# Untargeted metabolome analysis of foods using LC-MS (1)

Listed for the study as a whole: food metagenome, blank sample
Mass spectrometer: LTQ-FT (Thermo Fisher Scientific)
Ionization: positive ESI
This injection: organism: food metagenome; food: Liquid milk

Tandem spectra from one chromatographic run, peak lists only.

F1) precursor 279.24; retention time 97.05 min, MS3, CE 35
(84.6741 698), (121.0716 724), (131.3929 1270), (138.9004 1021), (163.0882 2242), (173.2020 826), (177.3688 1340), (183.0616 3162), (197.0894 1022), (203.2967 3916), (221.1376 10000), (237.6170 1593), (251.2484 976), (261.2546 7700)

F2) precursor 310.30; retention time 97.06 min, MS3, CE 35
(129.2539 2189), (130.0401 2571), (143.1206 2139), (155.0267 1753), (169.6445 2805), (178.2985 1121), (228.3254 1077), (233.2297 1118), (248.4338 1014), (254.6604 1277), (268.3463 1101), (281.2473 1425), (282.0972 1838), (292.3621 10000)

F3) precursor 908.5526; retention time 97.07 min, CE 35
(329.2383 1266), (353.0863 300), (441.0257 260), (463.3160 300), (477.1755 1094), (520.7978 282), (609.1138 376), (653.2789 641), (683.2164 756), (699.2044 317), (725.1459 256), (787.2327 5176), (847.3195 358), (891.2737 10000)

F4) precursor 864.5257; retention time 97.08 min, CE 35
(329.1978 673), (401.1536 497), (463.4435 390), (477.2789 389), (478.4212 581), (521.0076 424), (567.4102 414), (639.4117 1156), (700.5131 381), (743.2338 5420), (744.3259 5293), (803.2049 564), (847.3679 10000), (848.3145 7354)

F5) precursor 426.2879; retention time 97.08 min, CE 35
(154.9991 1992), (174.9757 3208), (193.2025 1620), (263.7240 2700), (281.3176 1620), (338.3159 1921), (339.0423 2825), (359.1484 2018), (359.9804 1687), (366.3015 3889), (377.6541 2255), (390.3015 1715), (408.0232 10000), (409.4962 4824)

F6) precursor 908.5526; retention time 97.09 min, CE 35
(330.2639 1033), (373.2698 1316), (397.1145 751), (415.9956 578), (502.9824 735), (625.4651 8179), (626.4725 944), (643.5791 1927), (700.4879 757), (788.1133 4207), (789.3016 5205), (837.0436 689), (892.3666 10000), (893.4280 9238)

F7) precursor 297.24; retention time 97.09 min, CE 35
(112.8773 144), (139.0739 732), (141.1049 275), (153.0535 148), (161.1849 332), (182.9798 276), (196.9886 997), (200.8027 255), (239.2151 2100), (240.9399 334), (257.2493 435), (261.0948 206), (279.2605 10000), (280.8567 188)

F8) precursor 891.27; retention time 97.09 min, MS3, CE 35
(477.0131 1531), (580.3118 1384), (613.1796 6289), (702.8339 1508), (736.6840 1384), (787.2893 2499), (873.5844 10000)

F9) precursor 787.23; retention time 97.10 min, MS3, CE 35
(225.0952 4150), (371.3088 4084), (373.3584 10000), (417.3965 923), (445.0579 959), (463.0815 933), (507.1734 1177), (666.7601 1061), (682.6767 1133), (683.4171 1111), (699.0972 3176)

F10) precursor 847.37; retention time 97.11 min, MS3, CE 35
(311.2092 2467), (327.0362 1445), (329.0234 2644), (443.1858 1213), (477.1682 1227), (491.4444 3105), (507.0888 1278), (521.0196 998), (566.4987 2542), (611.6192 1098), (639.1475 1694), (743.1385 10000), (743.7549 1196), (828.9539 3223)

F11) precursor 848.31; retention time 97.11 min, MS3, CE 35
(251.1343 1943), (329.2307 3821), (353.6662 2612), (360.7249 875), (373.1688 1974), (419.1993 1340), (441.4174 1432), (476.9933 2441), (611.4283 1637), (699.3481 1433), (743.4185 10000), (744.4145 2830), (760.0959 3362), (804.4526 1566)

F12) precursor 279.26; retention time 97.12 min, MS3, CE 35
(86.2856 1566), (109.0076 1736), (110.9510 2028), (113.0904 2435), (137.0705 2554), (155.9344 2203), (183.2993 6460), (192.8363 3997), (202.8354 4443), (221.2332 10000), (235.3162 4412), (237.5347 2505), (243.1219 1721), (261.0754 6519)
